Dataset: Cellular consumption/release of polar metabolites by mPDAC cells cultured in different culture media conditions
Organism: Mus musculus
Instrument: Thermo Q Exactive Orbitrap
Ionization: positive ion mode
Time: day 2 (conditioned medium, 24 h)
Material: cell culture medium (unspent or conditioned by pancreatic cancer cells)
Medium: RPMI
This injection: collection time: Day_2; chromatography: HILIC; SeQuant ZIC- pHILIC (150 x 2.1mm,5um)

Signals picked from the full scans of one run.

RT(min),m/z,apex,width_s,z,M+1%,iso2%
0.35,83.061,1.3e6,11,-,-,-
0.43,104.071,4.2e6,6,-,-,-
0.75,104.071,4.3e6,22,-,-,-
1.62,104.071,4.8e6,22,-,-,-
1.70,83.061,1.5e6,28,-,-,-
1.76,194.085,8.2e5,10,-,-,-
1.80,677.703,1.7e6,19,-,-,-
1.80,645.650,1.3e6,15,-,-,-
1.80,676.699,6.7e5,6,-,-,-
1.82,654.333,2.7e7,13,1,39,8
1.82,809.683,4.1e6,14,-,-,-
1.82,671.657,4.1e6,11,-,-,-
1.82,673.671,3.8e6,13,-,-,-
1.82,780.656,1.9e6,17,-,-,-
1.82,934.641,1.8e6,11,1,66,19
1.82,753.638,1.3e6,20,-,-,-
1.82,480.317,1.1e6,9,1,25,-
1.82,672.669,1.1e6,14,-,-,-
1.84,680.480,1.8e7,12,1,50,12
1.84,638.337,7.1e6,12,1,37,8
1.84,813.715,6.8e6,16,1,14,-
1.84,799.707,6.0e6,19,-,-,-
1.84,533.444,3.7e6,15,1,18,-
1.84,391.285,3.3e6,14,1,32,-
1.84,663.454,2.7e6,12,1,51,14
1.84,637.306,1.8e6,12,1,44,-
1.84,669.641,1.7e6,13,-,-,-
1.84,807.668,1.7e6,14,-,-,-
1.84,808.680,1.6e6,9,-,-,-
1.84,854.584,1.5e6,13,1,42,-
1.84,419.316,1.4e6,12,1,32,-
1.84,72.703,1.4e6,7,-,-,-
1.84,772.688,1.2e6,17,-,-,-
1.84,670.654,1.0e6,12,-,-,-
1.84,731.620,9.5e5,16,-,-,-
1.84,643.634,9.1e5,12,-,-,-
1.84,950.635,8.6e5,11,-,-,-
1.84,515.415,8.6e5,13,-,-,-
1.84,79.510,8.5e5,15,-,-,-
1.84,798.634,8.4e5,17,-,-,-
1.84,75.608,8.3e5,9,-,-,-
1.84,804.678,6.8e5,6,-,-,-
1.84,688.609,6.6e5,16,-,-,-
1.86,822.687,3.7e7,16,1,59,-
1.86,781.660,5.6e6,16,1,31,-
1.86,795.676,4.6e6,15,-,-,-
1.86,741.641,4.6e6,21,-,-,-
1.86,778.641,3.0e6,16,-,-,-
1.86,820.680,2.9e6,15,-,-,-
1.86,815.730,2.9e6,16,-,-,-
1.86,675.687,2.8e6,14,-,-,-
1.86,586.542,2.2e6,20,1,34,-
1.86,647.666,1.9e6,14,-,-,-
1.86,660.578,1.8e6,16,1,60,-
1.86,313.274,1.6e6,30,-,-,-
1.86,788.616,1.5e6,17,1,51,-
1.86,777.632,1.4e6,19,-,-,-
1.86,832.242,1.1e6,13,-,-,-
1.86,674.684,9.0e5,13,-,-,-
1.86,76.396,8.5e5,10,-,-,-
1.86,502.318,6.6e5,13,-,-,-
1.88,826.718,5.4e7,17,1,18,-
1.88,811.699,7.6e6,15,1,35,-
1.88,785.691,7.0e6,17,-,-,-
1.88,783.676,4.6e6,19,1,40,-
1.88,800.652,3.3e6,22,-,-,-
1.88,766.531,2.7e6,16,1,45,-
1.88,810.695,2.6e6,15,-,-,-
1.88,91.857,2.5e6,16,-,-,-
1.88,754.650,1.8e6,17,-,-,-
1.88,768.657,1.8e6,12,-,-,-
1.88,91.409,1.4e6,16,-,-,-
1.88,92.080,1.3e6,17,-,-,-
1.88,787.707,1.3e6,17,-,-,-
1.88,760.647,9.4e5,19,-,-,-
1.88,91.521,9.2e5,16,-,-,-
1.88,88.967,8.4e5,17,-,-,-
1.88,898.610,8.2e5,14,-,-,-
1.88,793.662,8.1e5,17,-,-,-
1.88,402.339,7.2e5,24,-,-,-
1.88,628.552,7.0e5,14,1,42,-
1.88,858.770,6.9e5,15,-,-,-
1.88,834.240,6.8e5,17,-,-,-
1.90,824.702,7.3e7,16,1,25,-
1.90,828.733,2.8e7,17,1,10,22
1.90,798.695,2.8e7,17,-,-,-
1.90,742.637,1.8e7,21,1,54,-
1.90,796.680,1.5e7,17,1,59,-
1.90,821.683,1.1e7,16,-,-,-
1.90,532.441,1.1e7,15,-,-,-
1.90,779.644,9.6e6,17,-,-,-
1.90,590.427,7.3e6,15,1,33,7
1.90,546.402,7.1e6,14,1,26,5
1.90,678.479,6.2e6,15,1,36,-
1.90,502.375,6.0e6,15,1,33,-
1.90,722.505,4.9e6,13,1,39,15
1.90,458.349,4.2e6,16,1,33,-
1.90,91.633,3.1e6,16,-,-,-
1.90,770.672,3.1e6,17,1,12,-
1.90,760.585,2.3e6,17,1,52,-
1.90,810.559,1.8e6,16,1,75,-
1.90,438.380,1.7e6,16,-,-,-
1.90,793.757,1.6e6,22,-,-,-
1.90,88.743,1.3e6,15,-,-,-
1.90,504.432,1.2e6,12,-,-,-
1.90,492.325,1.2e6,12,-,-,-
1.90,482.406,1.1e6,19,1,38,-
1.90,811.604,1.0e6,14,-,-,-
1.90,786.600,9.9e5,13,1,47,-
1.90,159.547,9.7e5,22,-,-,-
1.90,364.343,9.5e5,15,-,-,-
1.90,897.720,9.3e5,15,-,-,-
1.90,836.616,9.1e5,14,-,-,-
1.90,638.199,9.0e5,8,-,-,-
1.90,79.289,8.3e5,22,-,-,-
1.90,854.740,8.0e5,8,-,-,-
1.90,91.745,7.6e5,16,-,-,-
1.90,430.390,7.3e5,13,-,-,-
1.90,838.630,7.2e5,14,-,-,-
1.90,526.433,7.1e5,15,-,-,-
1.90,82.514,7.0e5,6,-,-,-
1.90,834.601,6.6e5,17,1,61,-
1.92,800.711,2.0e7,19,1,8,13
1.92,634.453,6.4e6,15,1,45,14
1.92,755.653,5.5e6,21,1,12,-
1.92,794.666,2.9e6,19,-,-,-
1.92,895.705,1.8e6,21,-,-,-
1.92,799.743,1.5e6,19,-,-,-
1.92,679.571,1.3e6,12,-,-,-
1.92,856.755,1.2e6,17,-,-,-
1.92,91.631,1.2e6,16,-,-,-
1.92,799.645,1.1e6,20,-,-,-
1.92,91.855,9.6e5,16,-,-,-
1.92,808.586,8.8e5,15,-,-,-
1.92,79.398,8.6e5,23,-,-,-
1.92,727.631,8.3e5,21,-,-,-
1.94,714.606,6.9e7,26,1,46,11
1.94,414.322,2.3e6,17,-,-,-
1.94,450.380,1.2e6,17,-,-,-
1.94,782.569,9.4e5,15,-,-,-
1.94,769.669,8.0e5,15,-,-,-
1.94,351.331,7.7e5,15,-,-,-
1.94,792.754,6.9e5,19,-,-,-
1.96,390.322,9.1e6,20,1,25,-
1.96,376.343,3.5e6,26,1,27,-
1.96,76.285,3.2e6,9,-,-,-
1.96,394.353,2.4e6,17,1,26,-
1.96,810.601,2.4e6,19,-,-,-
1.96,757.669,2.0e6,23,-,-,-
1.96,336.312,1.9e6,17,1,22,-
1.96,703.575,1.7e6,17,-,-,-
1.96,747.593,1.4e6,17,1,34,-
1.96,79.511,1.3e6,20,-,-,-
1.96,720.564,1.1e6,27,-,-,-
1.96,375.311,1.0e6,17,-,-,-
1.96,652.541,1.0e6,12,-,-,-
1.96,680.572,1.0e6,13,-,-,-
1.96,359.316,1.0e6,31,-,-,-
1.96,159.549,9.4e5,10,-,-,-
1.96,76.284,9.3e5,8,-,-,-
1.96,306.301,9.1e5,29,-,-,-
1.96,833.242,7.5e5,14,-,-,-
1.96,439.383,7.2e5,12,-,-,-
1.96,424.364,6.7e5,13,-,-,-
1.98,713.609,1.7e7,23,-,-,-
1.98,376.260,6.5e6,21,-,-,-
1.98,732.617,3.3e6,22,1,43,11
1.98,79.400,2.8e6,22,-,-,-
1.98,422.348,2.6e6,19,1,21,-
1.98,705.588,1.7e6,22,-,-,-
1.98,349.315,1.3e6,24,-,-,-
1.98,355.285,1.3e6,19,-,-,-
1.98,370.296,1.1e6,17,-,-,-
1.98,76.174,8.5e5,24,-,-,-
1.98,812.614,7.4e5,22,-,-,-
1.98,387.194,7.4e5,7,-,-,-
1.98,700.590,6.9e5,24,-,-,-
2.00,393.287,4.6e7,19,1,22,3
2.00,331.285,2.6e6,33,-,-,-
2.00,350.327,2.5e6,21,-,-,-
2.00,76.396,1.4e6,20,-,-,-
2.00,768.538,1.4e6,15,1,42,-
2.00,362.291,1.3e6,17,-,-,-
2.00,692.533,1.3e6,27,-,-,-
2.00,614.572,1.2e6,26,-,-,-
2.00,380.338,1.1e6,21,-,-,-
2.00,424.099,7.4e5,7,-,-,-
2.02,686.574,8.3e7,24,1,42,11
2.02,432.239,2.4e7,20,1,25,4
2.02,415.212,9.8e6,22,1,32,4
2.02,651.541,1.9e6,12,-,-,-
2.02,373.295,1.8e6,22,-,-,-
2.02,292.285,1.2e6,21,1,23,-
2.02,392.338,1.1e6,16,-,-,-
2.02,320.316,7.6e5,21,-,-,-
2.02,413.307,6.9e5,26,-,-,-
2.04,348.311,5.6e6,28,-,-,-
2.04,704.584,3.8e6,23,-,-,-
2.04,404.220,1.0e6,21,-,-,-
2.04,395.278,8.3e5,20,-,-,-
2.04,798.533,6.6e5,7,-,-,-
2.05,685.577,1.9e7,23,-,-,-
2.05,691.529,2.6e6,29,-,-,-
2.05,377.263,1.5e6,21,-,-,-
2.05,374.308,1.4e6,27,-,-,-
2.05,770.502,1.4e6,16,1,36,-
2.05,718.565,8.4e5,21,-,-,-
2.05,275.259,8.0e5,21,-,-,-
2.05,415.325,7.6e5,17,-,-,-
2.05,449.350,6.8e5,28,-,-,-
2.07,404.208,6.3e6,16,1,25,-
2.07,658.543,3.9e6,20,1,38,-
2.07,719.561,2.7e6,27,-,-,-
2.07,657.547,1.2e6,14,-,-,-
2.07,690.533,7.9e5,27,-,-,-
2.11,387.181,1.8e6,19,-,-,-
2.11,279.160,1.2e6,27,-,-,-
2.13,524.373,1.0e6,23,-,-,-
2.13,316.212,8.2e5,14,-,-,-
2.15,452.285,2.3e6,37,1,29,-
2.15,274.166,1.9e6,13,1,18,-
2.17,246.171,7.0e5,13,-,-,-
2.19,546.428,9.7e5,21,-,-,-
2.19,544.413,9.7e5,22,-,-,-
2.19,332.207,9.2e5,13,-,-,-
2.19,288.181,7.9e5,11,-,-,-
2.21,260.150,1.4e6,13,-,-,-
2.23,496.341,1.7e6,22,1,34,-
2.23,272.150,8.4e5,11,-,-,-
2.25,348.202,1.1e6,13,-,-,-
2.27,290.160,5.5e6,12,1,14,-
2.27,318.192,8.1e5,14,-,-,-
2.27,234.134,7.1e5,12,-,-,-
2.29,304.176,1.5e6,14,1,15,-
2.29,169.086,7.3e5,13,-,-,-
2.29,262.166,6.8e5,22,-,-,-
2.37,388.255,1.0e6,11,1,22,-
2.39,410.327,1.8e6,14,1,30,-
2.41,344.229,1.6e6,11,1,15,-
2.41,244.191,1.0e6,13,-,-,-
2.43,276.145,1.9e6,12,1,12,-
2.43,156.139,7.9e5,12,-,-,-
2.45,334.186,6.7e5,12,1,20,-
2.47,300.202,2.9e6,8,1,12,15
2.47,248.150,9.3e5,10,-,-,-
2.47,292.176,9.1e5,11,1,14,-
2.47,306.155,8.6e5,13,1,16,-
2.49,192.160,3.6e7,8,1,9,-
2.49,276.181,7.8e5,20,-,-,-
2.49,258.134,7.6e5,8,-,-,-
2.49,248.113,7.0e5,6,-,-,-
2.51,256.176,4.7e6,6,1,11,-
2.51,239.149,3.4e6,7,1,14,-
2.51,234.134,2.4e6,7,1,14,-
2.51,256.166,1.4e6,11,1,17,-
2.51,174.149,1.3e6,10,1,10,-
2.51,218.139,1.2e6,7,1,19,-
2.51,299.150,1.2e6,10,1,17,-
2.51,316.176,9.2e5,8,-,-,-
2.53,239.140,5.2e6,11,1,12,-
2.53,195.123,2.8e6,11,1,9,8
2.53,261.122,9.0e5,12,-,-,-
2.55,194.085,7.5e5,51,1,13,-
2.57,212.096,1.2e7,48,-,-,-
2.57,381.298,1.2e6,58,-,-,-
2.57,105.043,1.2e6,59,-,-,-
2.59,353.267,1.5e6,22,1,17,-
2.63,171.113,5.5e6,61,1,8,-
2.63,336.361,1.4e6,34,-,-,-
2.63,213.099,8.7e5,49,-,-,-
2.69,104.071,6.9e6,18,-,-,-
2.71,190.108,2.7e6,45,1,9,-
2.73,74.097,7.3e5,57,-,-,-
2.75,198.053,1.7e6,13,1,5,-
2.75,222.053,1.5e6,15,1,7,-
2.75,181.026,9.5e5,15,1,6,-
2.81,104.071,6.6e6,10,1,4,-
2.81,151.097,8.9e5,16,1,7,-
2.81,168.123,8.3e5,16,1,7,-
2.83,332.332,9.2e5,76,-,-,-
2.87,309.134,7.4e6,16,-,-,-
3.19,129.076,8.5e6,6,-,-,-
3.49,151.097,7.2e5,7,-,-,-
3.49,168.123,7.1e5,8,-,-,-
3.51,202.181,8.6e6,7,1,10,-
3.51,239.140,6.6e6,10,1,13,-
3.51,124.087,4.4e6,6,1,4,-
3.51,190.128,1.8e6,6,-,-,-
3.51,141.079,1.2e6,8,-,-,-
3.51,304.300,9.0e5,52,1,20,-
3.51,264.145,8.7e5,7,-,-,-
3.51,207.124,8.5e5,285,-,-,-
3.51,169.134,7.2e5,6,-,-,-
3.53,309.134,3.2e7,7,-,-,-
3.53,163.118,1.3e7,6,1,2,4
3.53,128.072,9.4e6,5,-,-,-
3.53,131.091,6.1e6,6,-,-,-
3.53,149.102,2.5e6,6,-,-,-
3.53,308.131,2.3e6,7,-,-,-
3.53,83.061,1.7e6,47,-,-,-
3.53,256.166,1.5e6,10,1,17,-
3.53,81.045,1.4e6,97,-,-,-
3.53,113.071,1.2e6,6,-,-,-
3.53,311.130,1.2e6,8,-,-,-
3.53,164.082,1.0e6,7,-,-,-
3.53,188.121,1.0e6,7,1,19,-
3.53,125.071,9.8e5,7,-,-,-
3.53,152.071,7.6e5,6,-,-,-
3.53,310.132,7.1e5,7,1,22,-
3.55,129.076,2.7e8,7,1,0,-
3.55,123.056,1.5e8,6,1,6,-
3.55,171.150,6.8e6,11,1,9,-
3.55,170.102,2.0e6,7,-,-,-
3.55,130.073,1.5e6,6,-,-,-
3.55,124.053,8.6e5,7,-,-,-
3.57,118.087,3.6e6,157,-,-,-
3.57,167.093,2.6e6,8,1,8,-
3.61,196.070,2.8e6,8,1,6,-
3.61,190.050,9.7e5,10,-,-,-
3.65,144.983,7.7e6,17,1,3,39
3.65,83.061,1.3e6,10,-,-,-
3.67,175.109,1.4e6,10,-,-,-
3.71,355.064,2.4e6,15,1,21,4
3.79,166.072,1.3e6,11,-,-,-
3.81,148.043,7.9e5,11,1,6,5
3.96,152.071,2.8e6,5,-,-,-
4.06,170.087,7.2e5,12,-,-,-
4.10,170.082,1.2e8,12,1,9,-
4.10,152.071,1.3e7,13,1,8,-
4.10,134.060,2.2e6,13,1,8,-
4.10,274.055,1.3e6,12,1,7,6
4.10,196.078,1.3e6,12,1,10,-
4.10,150.113,1.2e6,14,-,-,-
4.16,139.051,1.4e6,13,1,8,-
4.24,168.066,1.3e6,13,1,9,-
4.44,232.119,2.1e6,18,1,10,-
4.54,283.123,2.1e7,17,1,0,1
4.54,282.120,1.5e6,17,-,-,-
4.54,181.109,6.7e5,15,-,-,-
4.56,104.071,5.3e6,8,-,-,-
4.56,146.064,1.2e6,17,-,-,-
4.72,74.097,9.0e5,70,-,-,-
4.74,115.087,1.6e6,6,-,-,-
4.80,294.155,1.2e6,21,1,14,-
4.82,115.087,2.0e6,10,1,5,-
4.82,120.104,1.5e6,8,-,-,-
4.84,325.129,2.3e6,18,-,-,-
4.86,141.079,2.0e7,16,-,-,-
4.86,104.071,5.7e6,17,-,-,-
4.86,140.076,6.7e5,16,-,-,-
5.02,181.109,1.7e6,14,1,5,-
5.12,114.066,1.0e6,13,-,-,-
5.12,117.090,7.7e5,13,-,-,-
5.14,220.118,8.3e6,19,1,9,1
5.14,229.149,4.1e6,19,-,-,-
5.14,149.102,1.4e6,14,-,-,-
5.14,81.045,1.3e6,445,-,-,-
5.14,118.082,8.6e5,14,1,6,-
5.14,166.073,7.7e5,18,1,11,-
5.16,117.085,9.4e7,14,1,4,-
5.16,233.163,3.7e6,12,1,8,-
5.16,88.076,1.9e6,23,-,-,-
5.22,328.140,7.8e6,20,1,16,2
5.26,310.129,1.5e6,19,1,17,-
5.36,245.096,3.3e6,18,1,9,5
5.36,227.085,7.3e5,14,1,12,-
5.38,410.175,7.0e5,12,1,24,-
5.44,166.087,1.3e8,17,1,10,-
5.44,120.081,1.2e7,16,1,8,-
5.44,175.117,1.8e6,16,-,-,-
5.46,207.113,2.4e6,17,1,12,-
5.56,182.103,6.7e5,17,-,-,-
5.60,104.071,6.3e6,47,-,-,-
5.74,276.145,8.9e6,25,1,13,1
5.76,294.155,4.2e7,24,1,13,2
5.76,150.086,2.0e6,17,-,-,-
5.82,130.159,3.2e6,10,-,-,-
5.86,345.087,6.2e6,29,1,22,3
5.86,228.098,4.1e6,14,1,9,-
5.86,112.051,1.5e6,16,1,5,-
5.88,164.045,3.1e6,14,-,-,-
5.88,137.046,1.4e6,18,1,7,-
5.88,245.126,1.1e6,16,-,-,-
5.88,205.071,7.5e5,17,-,-,-
5.90,142.063,4.2e7,17,-,-,-
5.94,130.159,4.3e6,21,1,8,-
5.98,86.097,3.3e6,5,-,-,-
6.04,273.158,4.3e6,13,1,6,-
6.04,121.072,1.5e6,10,-,-,-
6.12,132.097,2.6e6,8,-,-,-
6.12,134.106,1.8e6,15,1,7,-
6.14,132.109,1.4e6,14,-,-,-
6.14,132.095,1.0e6,9,-,-,-
6.14,134.118,1.0e6,31,-,-,-
6.16,86.097,1.5e7,9,1,4,-
6.16,138.122,2.8e6,14,-,-,-
6.16,219.126,2.7e6,15,-,-,-
6.16,133.100,1.4e6,14,1,11,-
6.16,343.190,9.6e5,13,1,24,-
6.18,132.102,4.5e8,15,1,7,-
